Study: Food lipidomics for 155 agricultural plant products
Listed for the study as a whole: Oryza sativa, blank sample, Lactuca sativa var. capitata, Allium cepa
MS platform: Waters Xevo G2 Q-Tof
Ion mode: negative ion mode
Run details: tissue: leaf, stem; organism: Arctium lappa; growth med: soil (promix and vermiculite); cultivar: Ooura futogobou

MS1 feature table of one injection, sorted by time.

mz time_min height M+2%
836.5285 3.15 7.3e2 -
610.3976 3.16 8.1e2 -
619.4239 3.16 5.8e3 7
180.8387 3.16 7.9e2 -
197.8099 3.17 7.4e2 -
431.3198 3.19 3.4e3 7
837.4876 3.19 1.4e5 20
935.4548 3.21 1.6e3 54
176.8433 3.21 1.1e3 -
834.5535 3.23 3.1e3 17
853.4911 3.24 9.6e2 -
607.4225 3.26 2.5e3 -
763.4626 3.26 7.6e2 -
521.4244 3.27 9.9e2 -
825.4909 3.27 8.4e2 -
813.4887 3.30 5.9e3 21
619.4244 3.30 4.7e3 -
736.4958 3.30 5.7e3 12
609.3944 3.31 1.1e3 -
671.4708 3.31 8.1e2 -
633.4382 3.32 6.9e2 -
765.4716 3.32 1.6e3 -
695.4630 3.33 6.9e2 -
829.4925 3.33 6.6e2 -
283.2624 3.34 2.6e3 -
739.4611 3.34 6.5e2 -
824.5394 3.34 1.3e3 -
1143.6397 3.34 1.2e3 -
824.5459 3.36 9.2e2 -
937.4705 3.37 1.7e3 -
839.5000 3.38 7.7e4 19
801.4884 3.38 1.3e3 21
967.5634 3.38 9.1e2 -
621.4380 3.40 1.7e4 12
855.5062 3.41 6.5e3 15
463.3413 3.41 2.5e3 6
813.4873 3.43 2.1e3 -
611.4103 3.43 1.7e3 -
865.5166 3.46 2.3e3 -
180.8393 3.46 8.7e2 -
738.5094 3.47 1.6e4 -
705.4525 3.48 2.5e3 -
767.4898 3.48 1.0e3 -
434.3386 3.49 3.4e3 -
981.5806 3.52 1.9e5 21
815.4996 3.52 1.3e5 20
935.5751 3.52 1.5e4 -
995.5939 3.52 5.5e3 -
1558.9799 3.52 4.8e3 -
998.5705 3.52 1.8e3 -
741.4732 3.55 6.2e4 -
1485.9599 3.55 1.0e4 -
831.5088 3.55 5.5e3 -
843.5168 3.55 3.5e3 -
857.5211 3.59 5.0e3 -
822.5327 3.61 8.2e3 -
734.4782 3.61 6.1e3 -
792.5033 3.61 7.1e2 -
743.4885 3.64 6.8e4 12
1487.9813 3.64 1.1e4 37
805.5140 3.64 1.6e3 -
707.4684 3.66 1.8e4 -
777.5580 3.66 5.6e3 -
1475.0442 3.66 4.0e3 -
769.5022 3.66 2.2e3 -
817.5169 3.69 4.4e4 -
835.5274 3.71 8.9e3 -
681.4527 3.71 3.7e3 -
819.5269 3.77 6.5e5 16
1599.0763 3.77 1.8e3 -
843.5421 3.77 1.4e3 -
858.5443 3.77 1.2e3 -
1598.0618 3.77 7.7e2 -
745.5030 3.81 3.9e4 10
736.4920 3.81 1.4e4 -
824.5451 3.81 1.4e4 -
1520.0258 3.81 1.1e4 -
843.5273 3.81 5.3e3 -
1493.0075 3.81 2.1e3 -
738.4965 3.81 1.8e3 -
793.5160 3.81 1.2e3 -
683.4669 3.84 7.3e3 -
1456.9954 3.84 1.2e3 -
1429.9799 3.84 1.2e3 -
959.5949 3.88 5.0e4 -
760.5578 3.88 1.9e4 -
709.4815 3.88 1.5e4 -
719.4865 3.88 1.2e4 -
961.6033 3.88 9.1e3 -
795.5219 3.88 2.7e3 -
1461.0553 3.88 2.1e3 -
462.3662 3.88 1.4e3 -
1463.0638 3.88 1.1e3 -
714.5534 3.91 7.4e3 -
751.5316 3.91 1.3e3 -
800.5459 3.94 2.9e4 14
721.5027 3.94 2.1e4 -
821.5431 3.96 6.1e4 16
383.3495 3.96 2.2e3 -
1498.0478 3.96 2.0e3 -
811.5197 3.96 1.7e3 37
838.5423 3.96 1.4e3 -
840.5739 3.96 8.2e2 -
826.5611 3.99 3.9e4 15
712.4944 3.99 1.5e4 -
1515.0492 3.99 1.3e3 -
738.5084 4.03 3.8e4 -
685.4817 4.03 1.9e4 10
747.5201 4.03 1.8e4 9
1520.0711 4.03 9.1e2 -
961.6104 4.06 1.2e4 -
861.5510 4.06 5.2e3 -
741.5175 4.06 7.7e2 -
964.6231 4.06 6.7e2 -
711.4980 4.09 5.9e3 -
598.5046 4.09 1.7e3 -
848.5573 4.09 8.5e2 -
659.4595 4.09 6.7e2 -
764.5283 4.11 9.7e2 -
773.5290 4.12 1.3e3 -
802.5608 4.15 6.3e4 14
797.5427 4.15 1.0e4 15
1560.1226 4.15 2.2e3 -
743.5400 4.15 1.4e3 -
714.5080 4.19 5.9e4 10
747.5186 4.19 3.4e3 -
1472.0696 4.19 2.2e3 -
1431.0271 4.19 2.1e3 -
840.5535 4.19 1.1e3 -
815.5305 4.19 9.6e2 -
1496.0728 4.19 7.1e2 -
823.5587 4.21 1.7e4 18
987.6241 4.21 5.7e3 -
1493.0655 4.21 3.3e3 -
813.5307 4.21 1.1e3 -
828.5766 4.26 1.9e4 14
740.5240 4.29 9.3e3 19
687.4972 4.29 3.2e3 -
1498.0859 4.29 8.1e2 42
749.5345 4.31 1.2e4 -
176.8433 4.31 1.4e3 -
180.8427 4.34 1.1e3 -
819.5467 4.34 7.1e2 -
713.5131 4.35 1.9e3 -
766.5386 4.37 1.9e3 -
782.5316 4.37 8.1e2 -
824.5823 4.37 7.8e2 -
832.6066 4.38 1.3e3 -
822.5897 4.38 1.0e3 -
790.5334 4.38 1.0e3 -
509.4491 4.40 1.0e4 -
799.5599 4.40 6.7e3 14
816.5589 4.40 2.0e3 -
854.5861 4.40 9.5e2 -
818.5559 4.40 7.7e2 -
728.5267 4.40 7.2e2 -
555.4558 4.41 3.1e3 -
989.6458 4.41 2.6e3 14
792.5331 4.41 7.9e2 -
1066.4990 4.44 1.4e3 -
943.4934 4.44 8.7e2 -
1004.4709 4.44 7.1e2 -
951.5130 4.46 2.7e5 44
965.5272 4.46 7.8e3 39
968.5101 4.46 3.3e3 35
941.4888 4.46 1.1e3 -
827.5731 4.46 8.7e2 -
1003.4871 4.46 7.6e2 -
716.5263 4.48 1.8e3 -
953.7646 4.48 8.8e2 -
992.5312 4.48 7.2e2 -
990.5387 4.51 1.9e3 -
989.5368 4.53 1.9e3 -
503.4088 4.53 8.3e2 -
804.5770 4.54 8.5e3 14
826.5725 4.56 2.4e3 -
1011.5361 4.57 2.2e3 41
846.6266 4.59 7.8e2 -
742.5398 4.60 6.3e3 21
851.5815 4.62 6.6e2 -
830.5921 4.63 1.0e4 15
505.4274 4.63 1.8e3 -
856.6042 4.65 1.1e3 -
934.5030 4.65 8.5e2 -
367.3572 4.67 7.5e3 -
768.5593 4.67 4.0e3 -
581.5278 4.67 1.2e3 -
820.5646 4.67 8.4e2 -
1273.8845 4.69 1.3e3 -
933.5004 4.69 7.2e2 -
660.5285 4.71 1.4e3 -
1274.8685 4.71 1.2e3 -
1273.8659 4.71 9.2e2 -
687.5516 4.72 8.4e2 -
951.5122 4.73 3.1e4 44
941.4870 4.73 1.2e3 -
991.5302 4.73 1.1e3 42
965.5245 4.73 9.2e2 42
989.5432 4.73 7.6e2 -
968.5091 4.74 1.6e3 -
828.5790 4.74 1.3e3 -
969.5056 4.74 1.2e3 -
943.4870 4.74 8.1e2 -
671.4645 4.74 6.7e2 -
992.5219 4.75 9.0e2 -
1065.4911 4.75 6.6e2 -
695.4682 4.77 6.6e2 -
856.6102 4.78 7.7e2 -
994.4950 4.79 1.0e3 -
860.6461 4.81 1.6e4 15
814.6399 4.81 8.6e3 10
877.6362 4.81 6.2e3 18
850.6156 4.81 5.9e3 47
912.6135 4.81 1.8e3 -
974.6200 4.81 1.1e3 -
827.5833 4.81 1.1e3 -
741.5411 4.81 7.7e2 -
886.6599 4.83 3.9e3 -
876.6367 4.83 2.1e3 -
903.6520 4.83 1.8e3 -
899.6656 4.83 1.0e3 -
898.6718 4.83 8.7e2 -
928.6386 4.83 8.1e2 -
929.6416 4.83 7.8e2 -
840.6480 4.84 1.9e3 -
537.4784 4.87 1.1e4 -
583.4836 4.87 4.8e3 -
491.4088 4.89 7.3e2 -
814.5580 4.90 7.7e2 -
450.3478 4.91 1.5e3 -
679.4829 4.91 8.8e2 -
935.5178 4.93 1.2e4 41
952.5104 4.93 1.6e3 -
844.6557 4.93 9.5e2 -
974.5378 4.93 7.8e2 58
180.8382 4.95 7.8e2 -
197.8078 4.95 7.7e2 -
674.5508 4.95 7.4e2 -
671.4720 4.95 7.1e2 -
833.6080 4.96 7.6e2 -
997.5075 4.97 6.9e2 -
671.4629 4.97 1.0e3 -
599.4757 4.98 6.8e2 -
693.4515 4.98 7.4e2 -
998.5174 4.98 6.7e2 -
695.4662 4.99 8.8e2 -
531.4419 4.99 5.6e3 -
832.6078 4.99 1.6e3 -
594.4376 5.00 9.2e2 -
461.3992 5.00 1.3e3 -
969.5336 5.01 1.1e3 -
178.8419 5.02 2.4e3 -
180.8411 5.02 9.5e2 -
829.6536 5.03 8.8e2 -
559.4736 5.03 6.9e2 -
864.6335 5.03 4.1e3 -
926.6285 5.03 1.4e3 -
533.4395 5.03 8.3e2 -
874.6608 5.03 3.9e3 -
828.6604 5.04 2.0e3 -
891.6501 5.04 2.1e3 -
926.6185 5.04 1.2e3 -
953.5247 5.05 2.9e3 -
770.5694 5.05 5.6e3 -
543.4615 5.05 1.5e3 -
176.8435 5.05 1.2e3 -
866.6311 5.06 1.7e3 -
543.4669 5.06 1.5e3 -
772.5710 5.07 8.1e2 -
955.5281 5.08 1.2e3 -
503.4098 5.08 9.8e2 -
802.5615 5.09 7.6e2 -
970.5264 5.10 2.1e3 -
844.6492 5.10 1.2e3 -
671.4709 5.11 1.0e3 -
969.5229 5.11 2.5e3 -
596.4538 5.11 8.7e2 -
834.6193 5.11 1.1e3 -
842.5960 5.11 7.5e2 -
533.4566 5.12 3.4e3 -
610.5598 5.12 9.7e2 -
693.4475 5.12 8.1e2 -
626.5486 5.14 6.9e2 -
609.5580 5.14 1.3e3 -
109.0405 5.14 7.5e2 -
883.5349 5.14 1.7e3 21
858.6256 5.15 8.0e2 -
688.5641 5.16 3.1e3 -
715.5842 5.17 3.2e3 -
698.5933 5.17 2.6e3 -
652.5863 5.17 2.1e3 -
699.5963 5.17 1.1e3 -
180.8402 5.17 9.6e2 -
395.3887 5.17 6.3e3 -
927.5050 5.17 2.2e3 79
977.5449 5.17 1.2e3 -
1287.9255 5.19 9.6e3 -
954.5287 5.19 3.6e3 -
1290.9392 5.19 2.9e3 -
1545.1096 5.19 8.5e2 -
957.5311 5.19 7.1e2 -
197.8084 5.19 7.0e2 -
937.6858 5.21 3.8e3 -
939.6944 5.21 1.9e3 -
195.8093 5.21 6.8e2 -
937.5345 5.24 4.1e5 40
951.5516 5.24 9.5e3 46
937.7882 5.24 2.6e3 -
989.4999 5.24 1.8e3 56
1081.4097 5.24 1.1e3 -
888.6804 5.28 4.4e3 -
938.8505 5.28 1.1e3 -
956.5297 5.29 1.5e3 -
1051.5217 5.29 1.3e3 59
987.5613 5.29 1.1e3 -
976.5584 5.31 1.9e3 36
878.6498 5.32 1.2e3 -
880.6449 5.32 8.3e2 -
998.5633 5.35 2.6e3 -
565.5120 5.37 3.3e3 -
997.5591 5.38 3.4e3 -
690.5893 5.38 7.8e2 -
717.6040 5.38 7.8e2 -
519.4444 5.38 1.4e3 -
700.6046 5.38 1.3e3 -
842.6008 5.38 8.9e2 -
486.4754 5.39 6.8e2 -
535.4734 5.40 2.0e3 -
872.6900 5.40 1.4e3 -
695.4611 5.40 8.8e2 -
862.6630 5.41 9.4e2 -
486.4676 5.41 1.0e3 -
699.5891 5.42 1.5e3 -
672.5722 5.42 1.4e3 61
536.4811 5.42 7.6e2 -
682.6000 5.43 3.9e3 -
702.5852 5.43 2.0e3 50
712.6092 5.43 2.0e3 -
730.6143 5.43 7.6e2 -
180.8415 5.43 7.6e2 -
826.5762 5.43 6.8e2 -
729.6016 5.44 1.8e3 -
666.6025 5.44 1.2e3 -
666.6083 5.44 1.4e3 -
695.4672 5.44 8.6e2 -
974.7210 5.44 7.6e2 -
730.6011 5.45 9.3e2 -
765.6175 5.46 1.7e3 -
708.6119 5.46 8.7e2 -
766.6178 5.46 9.5e2 -
811.6265 5.46 1.7e3 27
477.4293 5.46 1.3e3 -
1001.7422 5.46 1.3e3 -
671.4687 5.46 1.1e3 -
802.5909 5.46 6.9e2 -
801.5933 5.46 6.8e2 -
1000.7381 5.48 1.8e3 -
477.4348 5.48 1.5e3 -
842.5910 5.48 1.3e3 -
409.4077 5.48 6.9e2 -
559.4742 5.49 6.5e3 -
902.7004 5.50 1.2e3 -
892.6670 5.50 1.0e3 -
489.4317 5.52 2.8e3 -
798.6036 5.53 6.5e3 14
990.5057 5.53 8.8e2 -
937.5355 5.55 4.0e4 46
955.5287 5.55 1.9e3 -
954.5263 5.55 1.9e3 -
951.5434 5.55 1.0e3 -
1051.5125 5.55 8.8e2 -
976.5560 5.57 1.5e3 -
927.5069 5.57 1.4e3 -
571.4949 5.57 8.4e2 -
824.6157 5.57 7.7e2 -
532.4460 5.57 6.6e2 -
989.4905 5.59 9.3e2 -
180.8398 5.61 8.1e2 -
684.6182 5.63 1.0e3 -
561.4904 5.64 3.9e3 -
883.6549 5.64 1.5e3 -
477.4315 5.64 1.5e3 -
871.6255 5.64 1.6e3 48
842.5956 5.64 7.4e2 -
881.6527 5.65 7.0e3 -
778.5928 5.67 1.5e3 -
840.5979 5.67 1.1e3 -
766.6654 5.67 1.1e3 -
765.6471 5.67 9.0e2 -
726.6265 5.68 9.0e3 14
716.5975 5.68 6.5e3 -
680.6209 5.68 6.0e3 -
743.6174 5.68 4.9e3 -
744.6188 5.68 2.6e3 -
696.6210 5.68 1.2e3 -
717.5995 5.70 2.7e3 -
560.4785 5.70 9.9e2 -
939.5292 5.70 6.6e2 -
719.6009 5.71 9.0e2 -
779.5989 5.71 7.5e2 -
